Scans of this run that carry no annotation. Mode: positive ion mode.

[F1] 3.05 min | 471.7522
{343.1573; 16 | 298.1040; 12 | 286.1767; 16 | 231.1674; 13 | 231.0925; 12 | 229.1536; 12 | 216.1387; 15 | 215.1375; 100 | 166.0859; 23 | 136.0765; 22}

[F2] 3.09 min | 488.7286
{277.1329; 21 | 276.1337; 57 | 272.1686; 17 | 243.1531; 17 | 243.1258; 18 | 229.1152; 28 | 219.1038; 16 | 159.0913; 19 | 120.0807; 100 | 101.0721; 17}

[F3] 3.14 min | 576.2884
{576.2893; 100 | 573.8051; 19 | 498.8043; 19 | 349.1664; 28 | 348.1647; 58 | 321.1766; 18 | 320.1657; 20 | 147.1134; 24 | 129.1092; 18 | 110.0712; 25}

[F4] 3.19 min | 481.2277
{474.2083; 15 | 443.2049; 20 | 428.9583; 16 | 274.0782; 16 | 253.1180; 22 | 201.1213; 56 | 141.1170; 17 | 136.0754; 100 | 129.0995; 19 | 110.0704; 23}

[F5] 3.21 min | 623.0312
{623.0303; 100 | 619.8665; 13 | 619.4310; 13 | 585.2487; 13 | 548.0595; 15 | 504.1685; 15 | 350.6702; 14 | 228.0932; 13 | 217.0615; 13 | 203.0981; 19}

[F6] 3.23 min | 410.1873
{407.1500; 18 | 229.1523; 28 | 201.1226; 100 | 200.1850; 20 | 159.0903; 45 | 136.0769; 43 | 132.0787; 20 | 129.1017; 25 | 127.0835; 25 | 97.0294; 18}

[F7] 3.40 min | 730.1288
{728.3381; 9 | 447.2402; 9 | 331.1620; 20 | 252.1289; 18 | 245.1284; 12 | 244.1290; 100 | 185.0949; 10 | 157.0918; 10 | 155.0813; 18 | 127.0872; 10}

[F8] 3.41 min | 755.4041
{755.4016; 39 | 528.3009; 24 | 527.3049; 28 | 526.3013; 100 | 509.2708; 37 | 498.3030; 44 | 413.2144; 35 | 327.1989; 42 | 296.2160; 32 | 230.1117; 58}

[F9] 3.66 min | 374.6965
{243.1335; 37 | 229.1535; 92 | 217.0812; 75 | 215.1400; 24 | 197.1269; 21 | 181.0603; 17 | 129.1013; 100 | 120.0804; 45 | 110.0715; 17 | 102.0559; 17}

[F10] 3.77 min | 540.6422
{525.2346; 29 | 378.1656; 31 | 277.1167; 59 | 267.1301; 100 | 231.0959; 46 | 229.1534; 35 | 227.1756; 22 | 171.1105; 26 | 143.1160; 50 | 120.0802; 55}

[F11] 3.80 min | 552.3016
{367.2129; 23 | 297.1555; 23 | 295.1662; 28 | 259.1423; 40 | 258.1443; 100 | 230.1508; 40 | 201.1221; 42 | 199.1805; 32 | 173.0916; 26 | 120.0811; 35}

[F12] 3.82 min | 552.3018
{481.2314; 13 | 393.2200; 15 | 325.1555; 14 | 295.1627; 32 | 258.1436; 100 | 230.1503; 19 | 200.1371; 20 | 199.1825; 14 | 175.0702; 19 | 120.0798; 25}

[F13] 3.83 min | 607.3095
{361.2207; 61 | 334.1363; 44 | 270.1747; 50 | 242.1474; 100 | 205.0980; 46 | 201.0848; 71 | 185.1246; 62 | 177.1004; 55 | 157.1326; 48 | 120.0816; 69}

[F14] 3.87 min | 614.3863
{430.2640; 23 | 412.2562; 24 | 384.2223; 100 | 370.2043; 23 | 313.1848; 91 | 299.1696; 40 | 200.1011; 29 | 185.1287; 25 | 172.1084; 24 | 157.1322; 23}

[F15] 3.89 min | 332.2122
{306.1527; 40 | 277.1408; 17 | 235.1186; 100 | 209.1018; 49 | 207.1223; 28 | 181.1078; 35 | 132.1005; 29 | 129.1033; 22 | 120.0817; 24 | 110.0715; 65}

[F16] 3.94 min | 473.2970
{243.1309; 35 | 233.1509; 21 | 229.1207; 21 | 216.1412; 23 | 215.1373; 100 | 197.1270; 22 | 183.1127; 17 | 156.0759; 18 | 132.1003; 16 | 120.0791; 37}

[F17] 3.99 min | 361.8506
{299.1174; 19 | 284.1210; 25 | 199.1794; 37 | 192.0736; 24 | 187.0719; 21 | 156.0762; 62 | 129.1016; 32 | 120.0794; 62 | 110.0717; 100 | 104.0539; 33}

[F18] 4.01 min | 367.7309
{355.2820; 56 | 306.1528; 53 | 284.1227; 98 | 270.1906; 55 | 235.1174; 100 | 166.0583; 31 | 157.1328; 93 | 147.1122; 27 | 129.1039; 29 | 120.0819; 29}

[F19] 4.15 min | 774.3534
{573.2217; 27 | 572.2209; 71 | 502.1814; 30 | 501.1819; 92 | 473.1875; 31 | 455.1784; 13 | 389.1027; 12 | 388.0986; 100 | 273.0708; 27 | 231.0599; 18}

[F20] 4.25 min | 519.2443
{241.0810; 19 | 233.1488; 41 | 215.1363; 31 | 201.1253; 23 | 171.1107; 19 | 159.0883; 22 | 143.1140; 17 | 141.1013; 27 | 120.0809; 100 | 110.0731; 21}

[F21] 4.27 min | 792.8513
{790.4420; 9 | 789.4323; 7 | 788.4070; 9 | 699.2680; 8 | 644.7596; 7 | 584.2183; 8 | 328.2260; 7 | 263.1367; 8 | 230.1564; 18 | 229.1528; 100}

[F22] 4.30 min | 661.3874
{415.2559; 66 | 413.2184; 21 | 300.1720; 28 | 299.1689; 100 | 298.1769; 21 | 280.1623; 50 | 215.1388; 62 | 171.1121; 27 | 120.0795; 24 | 101.0724; 23}

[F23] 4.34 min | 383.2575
{333.6828; 17 | 304.7111; 49 | 304.2084; 100 | 295.2087; 21 | 246.1673; 21 | 233.1285; 20 | 187.1051; 28 | 128.1086; 33 | 127.0779; 20 | 120.0796; 34}

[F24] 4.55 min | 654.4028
{441.2715; 52 | 434.2702; 20 | 343.2032; 14 | 342.1995; 100 | 341.2183; 14 | 229.1181; 32 | 228.1325; 12 | 201.1219; 15 | 200.1385; 12 | 132.1014; 15}

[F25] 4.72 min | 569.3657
{470.2599; 14 | 342.2014; 13 | 276.1258; 14 | 242.1463; 23 | 229.1534; 100 | 229.1163; 69 | 228.1617; 14 | 213.0852; 16 | 201.1228; 21 | 120.0807; 13}

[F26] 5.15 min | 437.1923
{437.1905; 100 | 384.1238; 20 | 330.4009; 19 | 313.2068; 15 | 301.1214; 17 | 283.1363; 15 | 130.0518; 16 | 127.0924; 19 | 105.0705; 16 | 103.0569; 15}

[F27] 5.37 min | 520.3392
{418.2513; 10 | 386.7466; 11 | 339.2874; 35 | 337.2758; 17 | 301.0353; 11 | 244.2020; 9 | 184.0724; 100 | 177.1664; 10 | 131.1560; 9 | 104.1092; 11}

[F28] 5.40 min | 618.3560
{437.1888; 62 | 390.2060; 50 | 360.1062; 50 | 359.1826; 51 | 353.1799; 57 | 221.1279; 100 | 171.1121; 69 | 162.0965; 57 | 136.0822; 53 | 104.0562; 52}

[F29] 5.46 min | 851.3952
{807.9892; 17 | 699.9579; 12 | 438.1964; 52 | 437.6520; 13 | 437.1918; 100 | 245.0740; 19 | 243.1407; 13 | 217.0791; 12 | 187.1078; 13 | 136.0750; 19}

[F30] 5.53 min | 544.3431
{437.1905; 16 | 339.2819; 21 | 322.1709; 18 | 301.1304; 23 | 217.0791; 16 | 207.9982; 26 | 184.0708; 100 | 161.1312; 18 | 104.1041; 23 | 102.0604; 21}

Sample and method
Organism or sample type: Homo sapiens
MS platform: maXis
Material: cystic fibrosis sputum
Treatment: uncultured sputum
Clinical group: cystic fibrosis
Dataset: WinCF pH Experiment Dec 2015
Repository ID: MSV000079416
